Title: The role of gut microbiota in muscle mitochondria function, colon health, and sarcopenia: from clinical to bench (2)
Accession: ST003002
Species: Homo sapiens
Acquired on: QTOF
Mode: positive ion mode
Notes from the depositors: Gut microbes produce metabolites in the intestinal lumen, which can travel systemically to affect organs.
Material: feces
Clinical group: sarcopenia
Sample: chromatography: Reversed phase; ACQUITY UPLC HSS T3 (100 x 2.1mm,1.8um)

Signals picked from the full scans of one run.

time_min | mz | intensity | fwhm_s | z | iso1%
9.58 | 271.205 | 3.9e2 | 2 | - | -
9.62 | 337.235 | 3.3e2 | 9 | - | -
9.63 | 309.206 | 8.0e2 | 4 | - | -
9.63 | 395.276 | 6.3e2 | 4 | - | -
9.63 | 277.180 | 5.7e2 | 3 | - | -
9.63 | 341.231 | 4.9e2 | 2 | - | -
9.63 | 551.263 | 4.3e2 | 2 | - | -
9.63 | 363.214 | 9.2e2 | 3 | - | -
9.63 | 341.206 | 4.3e2 | 3 | - | -
9.65 | 89.060 | 2.8e2 | 11 | - | -
9.68 | 482.405 | 3.7e2 | 5 | - | -
9.68 | 281.247 | 3.2e2 | 4 | - | -
9.70 | 157.974 | 2.8e2 | 5 | - | -
9.71 | 517.349 | 1.2e3 | 5 | 1 | 34
9.71 | 570.457 | 3.2e2 | 9 | - | -
9.72 | 163.133 | 5.9e2 | 82 | - | -
9.73 | 511.233 | 1.2e3 | 3 | 1 | 31
9.73 | 459.346 | 8.7e2 | 5 | - | -
9.73 | 471.347 | 1.7e3 | 3 | 1 | 35
9.74 | 364.282 | 1.7e3 | 3 | - | -
9.74 | 359.295 | 3.9e2 | 2 | - | -
9.74 | 502.358 | 3.0e2 | 5 | - | -
9.75 | 264.269 | 4.0e2 | 2 | - | -
9.76 | 440.372 | 3.5e2 | 6 | - | -
9.78 | 551.264 | 4.8e2 | 3 | - | -
9.78 | 344.279 | 4.4e2 | 6 | - | -
9.79 | 353.268 | 3.3e2 | 4 | - | -
9.80 | 305.245 | 3.5e2 | 5 | - | -
9.80 | 293.211 | 2.7e2 | 4 | - | -
9.80 | 333.204 | 2.6e2 | 3 | - | -
9.81 | 545.393 | 3.7e2 | 2 | - | -
9.82 | 295.227 | 3.3e2 | 15 | - | -
9.82 | 335.220 | 2.5e2 | 3 | - | -
9.83 | 369.263 | 4.6e2 | 8 | - | -
9.83 | 130.108 | 3.3e2 | 17 | - | -
9.83 | 639.485 | 3.7e2 | 3 | - | -
9.84 | 265.252 | 6.8e2 | 4 | - | -
9.84 | 429.320 | 6.1e2 | 3 | - | -
9.85 | 323.256 | 1.3e3 | 2 | - | -
9.86 | 645.501 | 5.5e2 | 4 | - | -
9.91 | 485.322 | 3.2e2 | 2 | - | -
9.91 | 445.330 | 2.9e2 | 2 | - | -
9.92 | 417.300 | 1.7e3 | 4 | 1 | 27
9.93 | 427.358 | 4.2e2 | 29 | - | -
9.93 | 570.916 | 2.7e2 | 2 | - | -
9.94 | 445.367 | 6.4e2 | 24 | - | -
9.94 | 482.404 | 3.0e2 | 18 | - | -
9.96 | 441.372 | 3.7e2 | 3 | - | -
9.97 | 295.227 | 2.9e2 | 8 | - | -
9.97 | 732.545 | 2.8e2 | 5 | - | -
9.98 | 454.388 | 4.3e2 | 9 | - | -
9.99 | 524.370 | 1.2e3 | 6 | 1 | 26
9.99 | 339.253 | 6.8e2 | 3 | - | -
9.99 | 688.518 | 5.2e2 | 7 | - | -
9.99 | 305.245 | 4.2e2 | 20 | - | -
10.00 | 644.493 | 8.7e2 | 8 | 1 | 40
10.00 | 361.234 | 5.4e2 | 3 | - | -
10.01 | 864.623 | 4.0e2 | 3 | - | -
10.02 | 570.915 | 2.5e2 | 4 | - | -
10.03 | 600.467 | 1.4e3 | 7 | - | -
10.03 | 834.577 | 3.4e2 | 3 | - | -
10.04 | 820.596 | 5.7e2 | 3 | - | -
10.05 | 229.141 | 3.4e2 | 17 | - | -
10.06 | 441.261 | 4.6e2 | 2 | - | -
10.07 | 277.180 | 1.6e3 | 4 | - | -
10.07 | 790.550 | 1.0e3 | 3 | 1 | 39
10.07 | 455.333 | 5.9e2 | 6 | - | -
10.07 | 601.470 | 4.0e2 | 8 | - | -
10.07 | 605.422 | 3.7e2 | 5 | - | -
10.07 | 137.060 | 3.6e2 | 2 | - | -
10.07 | 419.278 | 3.4e2 | 3 | - | -
10.07 | 372.274 | 8.8e2 | 3 | - | -
10.08 | 299.258 | 1.6e3 | 3 | - | -
10.08 | 281.247 | 1.3e3 | 4 | - | -
10.08 | 751.479 | 6.1e2 | 4 | - | -
10.08 | 776.571 | 5.4e2 | 3 | - | -
10.09 | 343.222 | 1.7e3 | 4 | 1 | 24
10.09 | 915.760 | 9.9e2 | 3 | 1 | 50
10.09 | 641.472 | 6.4e2 | 2 | - | -
10.09 | 893.778 | 4.4e2 | 2 | - | -
10.10 | 556.441 | 1.8e3 | 8 | 1 | 32
10.10 | 517.369 | 8.2e2 | 6 | - | -
10.10 | 513.418 | 6.0e2 | 7 | - | -
10.10 | 561.396 | 5.5e2 | 6 | - | -
10.11 | 707.453 | 1.1e3 | 3 | 1 | 37
10.11 | 355.282 | 5.1e2 | 2 | - | -
10.11 | 485.323 | 4.7e2 | 6 | - | -
10.11 | 445.331 | 4.3e2 | 9 | - | -
10.12 | 732.544 | 5.7e2 | 4 | - | -
10.12 | 389.266 | 9.9e2 | 5 | - | -
10.13 | 663.428 | 1.5e3 | 4 | 1 | 36
10.13 | 158.964 | 4.0e2 | 30 | - | -
10.13 | 349.274 | 3.3e2 | 5 | - | -
10.14 | 89.060 | 3.4e2 | 13 | - | -
10.14 | 319.224 | 2.6e2 | 4 | - | -
10.15 | 473.344 | 1.1e3 | 5 | 1 | 29
10.15 | 688.518 | 4.1e2 | 4 | - | -
10.16 | 429.319 | 1.2e3 | 8 | 1 | 25
10.16 | 407.276 | 5.1e2 | 8 | - | -
10.17 | 380.337 | 9.0e2 | 8 | - | -
10.17 | 575.375 | 5.9e2 | 4 | - | -
10.18 | 481.365 | 7.9e2 | 2 | - | -
10.18 | 408.376 | 3.0e2 | 2 | - | -
10.19 | 383.331 | 3.9e2 | 3 | - | -
10.20 | 699.642 | 1.8e3 | 3 | 1 | 44
10.20 | 845.661 | 1.6e3 | 3 | 1 | 45
10.20 | 81.070 | 4.8e2 | 4 | - | -
10.20 | 95.085 | 4.4e2 | 4 | - | -
10.21 | 753.673 | 1.6e3 | 3 | 1 | 52
10.21 | 735.663 | 6.3e2 | 3 | - | -
10.21 | 109.101 | 4.9e2 | 3 | - | -
10.21 | 717.651 | 3.9e2 | 2 | - | -
10.21 | 149.132 | 3.6e2 | 2 | - | -
10.22 | 385.292 | 5.2e2 | 16 | - | -
10.22 | 151.096 | 3.4e2 | 4 | - | -
10.23 | 443.351 | 1.5e3 | 4 | 1 | 34
10.25 | 305.245 | 4.0e2 | 17 | - | -
10.25 | 557.291 | 3.3e2 | 2 | - | -
10.25 | 207.158 | 3.2e2 | 6 | - | -
10.26 | 574.318 | 9.2e2 | 4 | 1 | 33
10.26 | 346.310 | 7.8e2 | 7 | - | -
10.27 | 425.304 | 4.3e2 | 13 | - | -
10.27 | 104.993 | 3.5e2 | 6 | - | -
10.27 | 517.369 | 3.1e2 | 4 | - | -
10.29 | 228.129 | 4.1e2 | 8 | - | -
10.29 | 229.141 | 3.4e2 | 15 | - | -
10.29 | 323.221 | 3.3e2 | 2 | - | -
10.33 | 743.613 | 1.2e3 | 4 | 1 | 47
10.33 | 721.632 | 6.2e2 | 4 | - | -
10.34 | 280.263 | 9.9e2 | 3 | - | -
10.35 | 613.569 | 8.7e2 | 4 | 1 | 46
10.35 | 376.318 | 5.5e2 | 4 | - | -
10.35 | 321.242 | 4.4e2 | 4 | - | -
10.35 | 703.622 | 4.2e2 | 5 | - | -
10.36 | 419.315 | 3.5e2 | 2 | - | -
10.36 | 337.329 | 2.3e2 | 3 | - | -
10.37 | 305.304 | 3.4e2 | 13 | - | -
10.38 | 423.271 | 9.9e2 | 4 | - | -
10.38 | 355.281 | 4.8e2 | 2 | - | -
10.38 | 349.273 | 4.4e2 | 4 | - | -
10.38 | 387.289 | 4.1e2 | 4 | - | -
10.39 | 428.371 | 3.6e2 | 24 | - | -
10.40 | 538.386 | 1.0e3 | 7 | - | -
10.40 | 289.216 | 7.2e2 | 4 | - | -
10.40 | 377.266 | 5.5e2 | 4 | - | -
10.40 | 499.339 | 2.9e2 | 4 | - | -
10.40 | 165.090 | 2.7e2 | 5 | - | -
10.41 | 307.226 | 6.8e2 | 4 | - | -
10.41 | 181.122 | 5.3e2 | 18 | - | -
10.41 | 617.473 | 4.5e2 | 18 | - | -
10.41 | 597.447 | 3.3e2 | 3 | - | -
10.42 | 600.416 | 4.4e2 | 13 | - | -
10.43 | 321.241 | 3.2e2 | 2 | - | -
10.44 | 345.242 | 4.1e2 | 9 | - | -
10.45 | 228.129 | 3.9e2 | 8 | - | -
10.45 | 158.964 | 2.8e2 | 2 | - | -
10.46 | 223.205 | 3.8e2 | 4 | - | -
10.47 | 537.249 | 1.7e3 | 4 | 1 | 30
10.47 | 297.242 | 3.9e2 | 34 | - | -
10.47 | 333.202 | 3.1e2 | 2 | - | -
10.48 | 502.358 | 3.3e2 | 9 | - | -
10.49 | 531.366 | 5.5e2 | 9 | - | -
10.49 | 387.290 | 4.4e2 | 2 | - | -
10.49 | 295.227 | 3.6e2 | 8 | - | -
10.49 | 462.366 | 3.0e2 | 3 | - | -
10.50 | 441.335 | 1.5e3 | 6 | 1 | 26
10.51 | 533.253 | 1.0e3 | 4 | 1 | 39
10.51 | 567.258 | 8.4e2 | 4 | - | -
10.51 | 579.258 | 5.7e2 | 3 | - | -
10.51 | 551.263 | 5.1e2 | 5 | - | -
10.51 | 310.274 | 5.0e2 | 2 | - | -
10.51 | 702.535 | 8.9e2 | 9 | - | -
10.52 | 381.300 | 7.8e2 | 9 | - | -
10.52 | 566.251 | 4.9e2 | 4 | - | -
10.52 | 550.255 | 4.8e2 | 4 | - | -
10.53 | 356.315 | 4.7e2 | 2 | - | -
10.54 | 439.357 | 4.1e2 | 3 | - | -
10.54 | 575.465 | 3.5e2 | 7 | - | -
10.54 | 433.331 | 2.9e2 | 6 | - | -
10.55 | 377.266 | 4.6e2 | 4 | - | -
10.55 | 746.560 | 4.6e2 | 9 | - | -
10.55 | 485.323 | 3.5e2 | 3 | - | -
10.55 | 703.538 | 3.3e2 | 8 | - | -
10.56 | 427.303 | 5.2e2 | 3 | - | -
10.56 | 597.448 | 4.1e2 | 14 | - | -
10.56 | 499.339 | 3.2e2 | 8 | - | -
10.56 | 95.085 | 2.4e2 | 6 | - | -
10.57 | 403.237 | 3.3e2 | 2 | - | -
10.58 | 455.313 | 3.3e2 | 7 | - | -
10.58 | 346.308 | 3.2e2 | 3 | - | -
10.59 | 606.246 | 1.5e3 | 3 | - | -
10.59 | 607.252 | 1.3e3 | 3 | 1 | 31
10.59 | 403.282 | 2.8e2 | 7 | - | -
10.60 | 658.509 | 1.7e3 | 9 | 1 | 32
10.60 | 457.330 | 3.4e2 | 3 | - | -
10.60 | 411.290 | 2.8e2 | 8 | - | -
10.61 | 345.300 | 6.2e2 | 3 | - | -
10.61 | 663.460 | 3.8e2 | 13 | - | -
10.61 | 279.232 | 5.4e2 | 19 | - | -
10.61 | 335.294 | 3.7e2 | 2 | - | -
10.61 | 319.225 | 2.9e2 | 3 | - | -
10.62 | 475.341 | 6.1e2 | 4 | - | -
10.62 | 81.070 | 3.1e2 | 9 | - | -
10.62 | 305.303 | 2.8e2 | 7 | - | -
10.62 | 576.415 | 2.7e2 | 6 | - | -
10.62 | 570.915 | 2.2e2 | 5 | - | -
10.63 | 515.334 | 7.3e2 | 4 | - | -
10.63 | 281.246 | 3.0e2 | 10 | - | -
10.64 | 619.437 | 6.0e2 | 9 | - | -
10.64 | 708.315 | 4.2e2 | 2 | - | -
10.64 | 672.489 | 2.9e2 | 2 | - | -
10.65 | 158.963 | 2.8e2 | 3 | - | -
10.66 | 531.386 | 1.3e3 | 10 | - | -
10.67 | 228.129 | 3.4e2 | 7 | - | -
10.68 | 575.412 | 9.4e2 | 9 | - | -
10.68 | 401.269 | 4.6e2 | 2 | - | -
10.68 | 628.461 | 3.1e2 | 2 | - | -
10.69 | 283.175 | 4.0e2 | 10 | - | -
10.70 | 89.060 | 4.3e2 | 15 | - | -
10.71 | 397.294 | 4.3e2 | 5 | - | -
10.71 | 532.389 | 4.0e2 | 8 | - | -
10.71 | 205.143 | 4.0e2 | 20 | - | -
10.72 | 195.122 | 5.9e2 | 11 | - | -
10.73 | 660.293 | 7.9e2 | 15 | 1 | 40
10.74 | 560.368 | 1.6e3 | 11 | 1 | 30
10.76 | 429.372 | 3.7e2 | 2 | - | -
10.76 | 133.086 | 2.7e2 | 4 | - | -
10.77 | 439.382 | 1.2e3 | 8 | - | -
10.77 | 355.282 | 8.2e2 | 8 | - | -
10.77 | 151.096 | 6.0e2 | 13 | - | -
10.77 | 239.148 | 5.5e2 | 12 | - | -
10.77 | 377.325 | 5.5e2 | 10 | - | -
10.77 | 428.371 | 3.8e2 | 8 | - | -
10.77 | 441.335 | 3.1e2 | 4 | - | -
10.78 | 389.266 | 9.0e2 | 3 | - | -
10.78 | 350.326 | 7.7e2 | 9 | - | -
10.79 | 395.356 | 6.1e2 | 10 | - | -
10.83 | 256.263 | 1.2e3 | 3 | - | -
10.83 | 663.455 | 2.3e2 | 2 | - | -
10.85 | 501.354 | 9.0e2 | 5 | - | -
10.85 | 425.340 | 3.3e2 | 3 | - | -
10.86 | 457.332 | 4.3e2 | 5 | - | -
10.86 | 444.348 | 3.7e2 | 5 | - | -
10.90 | 324.290 | 5.1e2 | 3 | - | -
10.94 | 322.310 | 1.7e3 | 7 | 1 | 24
10.94 | 531.273 | 1.7e3 | 3 | 1 | 33
10.94 | 548.300 | 8.0e2 | 3 | - | -
10.95 | 377.305 | 3.3e2 | 3 | - | -
10.96 | 311.257 | 5.7e2 | 2 | - | -
10.96 | 429.333 | 5.4e2 | 26 | - | -
10.98 | 654.331 | 1.4e3 | 3 | 1 | 39
10.98 | 637.304 | 9.3e2 | 3 | - | -
10.99 | 659.285 | 6.2e2 | 3 | - | -
11.00 | 457.349 | 5.6e2 | 5 | - | -
11.00 | 575.466 | 4.5e2 | 35 | - | -
11.00 | 279.232 | 4.3e2 | 27 | - | -
11.00 | 461.361 | 7.6e2 | 5 | - | -
11.00 | 427.357 | 5.1e2 | 62 | - | -
11.00 | 394.331 | 4.6e2 | 2 | - | -
11.00 | 557.453 | 2.9e2 | 4 | - | -
11.01 | 425.341 | 5.3e2 | 6 | - | -
11.01 | 600.416 | 3.3e2 | 3 | - | -
11.01 | 663.454 | 3.1e2 | 8 | - | -
11.02 | 413.341 | 4.2e2 | 8 | - | -
11.03 | 531.386 | 2.9e2 | 4 | - | -
11.03 | 617.473 | 2.9e2 | 11 | - | -
11.04 | 353.266 | 6.4e2 | 3 | - | -
11.05 | 609.269 | 8.5e2 | 3 | - | -
11.05 | 608.261 | 4.8e2 | 2 | - | -
11.06 | 650.311 | 9.4e2 | 3 | 1 | 50
11.07 | 451.303 | 6.2e2 | 3 | - | -
11.07 | 597.448 | 5.0e2 | 22 | - | -
11.08 | 411.310 | 1.7e3 | 3 | 1 | 24
11.09 | 432.358 | 3.5e2 | 3 | - | -
11.09 | 158.964 | 3.3e2 | 22 | - | -
11.10 | 628.498 | 1.1e3 | 11 | - | -
11.10 | 716.550 | 4.2e2 | 11 | - | -
11.11 | 774.555 | 7.7e2 | 4 | - | -
11.11 | 317.247 | 5.6e2 | 2 | - | -
11.11 | 335.259 | 3.8e2 | 2 | - | -
11.13 | 730.529 | 1.1e3 | 3 | 1 | 44
11.13 | 424.363 | 3.5e2 | 10 | - | -
11.13 | 529.889 | 2.7e2 | 5 | - | -
11.14 | 584.472 | 1.7e3 | 11 | 1 | 33
11.14 | 349.273 | 8.8e2 | 5 | - | -
11.14 | 672.524 | 6.7e2 | 11 | - | -
11.14 | 347.315 | 6.0e2 | 3 | - | -
11.14 | 600.415 | 3.3e2 | 2 | - | -
11.14 | 431.351 | 3.3e2 | 4 | - | -
11.15 | 686.503 | 1.3e3 | 4 | 1 | 32
11.15 | 425.375 | 4.1e2 | 4 | - | -
11.15 | 663.453 | 3.5e2 | 21 | - | -
11.15 | 443.347 | 9.1e2 | 15 | - | -
11.15 | 334.310 | 8.9e2 | 6 | - | -
11.15 | 545.402 | 5.7e2 | 12 | - | -
11.15 | 446.371 | 2.5e2 | 4 | - | -
11.16 | 642.477 | 8.6e2 | 3 | 1 | 41
11.16 | 598.451 | 4.2e2 | 5 | - | -
11.16 | 589.428 | 3.3e2 | 8 | - | -
11.17 | 629.501 | 3.9e2 | 8 | - | -
11.17 | 89.060 | 3.7e2 | 9 | - | -
11.17 | 107.967 | 2.8e2 | 7 | - | -
11.17 | 673.527 | 2.8e2 | 6 | - | -
11.20 | 418.303 | 4.0e2 | 6 | - | -
11.20 | 804.601 | 3.8e2 | 2 | - | -
11.20 | 297.279 | 1.0e3 | 3 | - | -
11.22 | 417.299 | 1.1e3 | 10 | - | -
11.22 | 376.318 | 4.5e2 | 2 | - | -
11.22 | 447.285 | 3.0e2 | 2 | - | -
11.23 | 354.336 | 8.2e2 | 4 | - | -
11.24 | 541.449 | 6.8e2 | 11 | - | -
11.24 | 239.148 | 3.3e2 | 14 | - | -
11.25 | 609.268 | 3.0e2 | 2 | - | -
11.26 | 501.375 | 1.1e3 | 12 | - | -
11.26 | 716.550 | 3.1e2 | 4 | - | -
11.27 | 497.423 | 6.6e2 | 12 | - | -
11.27 | 87.044 | 5.3e2 | 24 | - | -
11.28 | 364.342 | 5.0e2 | 13 | - | -
11.28 | 600.416 | 4.0e2 | 5 | - | -
11.28 | 399.307 | 3.2e2 | 5 | - | -
11.29 | 457.349 | 1.6e3 | 11 | 1 | 22
11.29 | 408.368 | 1.4e3 | 11 | 1 | 23
11.29 | 391.342 | 3.8e2 | 8 | - | -
11.29 | 529.889 | 2.6e2 | 5 | - | -
11.30 | 413.324 | 1.0e3 | 11 | - | -
11.30 | 556.441 | 3.9e2 | 3 | - | -
11.30 | 195.122 | 3.8e2 | 22 | - | -
11.33 | 443.337 | 4.9e2 | 23 | - | -
11.35 | 469.328 | 1.3e3 | 7 | 1 | 38
11.35 | 313.274 | 8.7e2 | 3 | - | -
11.35 | 335.256 | 6.7e2 | 3 | - | -
11.35 | 281.247 | 3.0e2 | 2 | - | -
11.38 | 360.326 | 3.4e2 | 4 | - | -
11.40 | 185.115 | 1.0e3 | 17 | - | -
11.40 | 107.967 | 4.1e2 | 16 | - | -
11.41 | 227.125 | 1.6e3 | 17 | - | -
11.43 | 589.244 | 1.4e3 | 3 | 1 | 43
11.46 | 328.321 | 1.1e3 | 4 | - | -
11.47 | 623.248 | 5.5e2 | 3 | - | -
11.51 | 1000.283 | 3.4e2 | 6 | - | -
11.52 | 447.346 | 3.7e2 | 5 | - | -
11.53 | 181.123 | 5.3e2 | 12 | - | -
11.53 | 998.284 | 3.3e2 | 6 | - | -
11.53 | 617.474 | 2.6e2 | 3 | - | -
11.54 | 205.122 | 4.4e2 | 3 | - | -
11.54 | 600.467 | 3.4e2 | 6 | - | -
11.55 | 417.297 | 3.7e2 | 4 | - | -
11.55 | 228.196 | 3.6e2 | 2 | - | -
11.57 | 377.305 | 1.3e3 | 6 | - | -
11.59 | 455.314 | 8.4e2 | 9 | 1 | 31
11.59 | 418.343 | 2.7e2 | 2 | - | -
11.60 | 415.320 | 7.7e2 | 14 | - | -
11.61 | 87.044 | 3.4e2 | 3 | - | -
11.63 | 185.115 | 1.1e3 | 4 | - | -
11.64 | 227.125 | 1.5e3 | 5 | - | -
11.64 | 413.323 | 3.7e2 | 7 | - | -
11.65 | 663.454 | 4.2e2 | 23 | - | -
11.65 | 107.967 | 3.0e2 | 7 | - | -
11.66 | 408.368 | 2.7e2 | 6 | - | -
11.67 | 600.466 | 3.0e2 | 15 | - | -
11.67 | 556.440 | 2.9e2 | 10 | - | -
11.68 | 395.313 | 1.3e3 | 3 | 1 | 25
11.69 | 999.286 | 3.1e2 | 16 | 1 | 96
11.69 | 399.308 | 3.0e2 | 15 | - | -
11.69 | 383.313 | 3.6e2 | 2 | - | -
11.70 | 158.964 | 3.4e2 | 27 | - | -
11.71 | 443.336 | 4.5e2 | 4 | - | -
11.72 | 789.694 | 7.8e2 | 5 | 1 | 52
11.72 | 617.473 | 4.6e2 | 14 | - | -
11.72 | 501.373 | 2.8e2 | 11 | - | -
11.72 | 694.142 | 2.5e2 | 3 | - | -
11.73 | 681.632 | 1.7e3 | 4 | 1 | 51
11.73 | 771.683 | 7.0e2 | 4 | - | -
11.75 | 429.336 | 1.5e3 | 4 | 1 | 38
11.76 | 185.115 | 4.7e2 | 3 | - | -
11.76 | 94.040 | 4.3e2 | 89 | - | -
11.76 | 425.303 | 2.7e2 | 3 | - | -
11.77 | 599.463 | 3.1e2 | 10 | - | -
11.81 | 597.448 | 3.9e2 | 11 | - | -
11.81 | 540.446 | 3.2e2 | 16 | - | -
11.82 | 592.266 | 3.2e2 | 2 | - | -
11.83 | 443.346 | 7.8e2 | 9 | - | -
11.83 | 483.344 | 6.9e2 | 6 | 1 | 43
11.84 | 165.090 | 3.8e2 | 3 | - | -
11.85 | 998.284 | 4.1e2 | 15 | - | -
11.88 | 658.508 | 3.0e2 | 3 | - | -
11.89 | 452.393 | 2.9e2 | 3 | - | -
11.91 | 613.569 | 5.7e2 | 4 | - | -
11.91 | 725.603 | 5.6e2 | 5 | - | -
11.92 | 447.346 | 3.9e2 | 5 | - | -
11.94 | 429.333 | 4.8e2 | 8 | - | -
11.95 | 588.293 | 1.1e3 | 8 | - | -
11.98 | 589.297 | 4.5e2 | 7 | - | -
12.03 | 158.964 | 4.0e2 | 23 | - | -
12.04 | 529.889 | 1.5e3 | 4 | 1 | 40
12.04 | 534.261 | 3.5e2 | 2 | - | -
12.05 | 570.915 | 8.9e2 | 4 | 1 | 42
12.05 | 130.159 | 6.8e2 | 6 | - | -
12.05 | 447.286 | 4.9e2 | 4 | - | -
12.05 | 531.386 | 3.5e2 | 3 | - | -
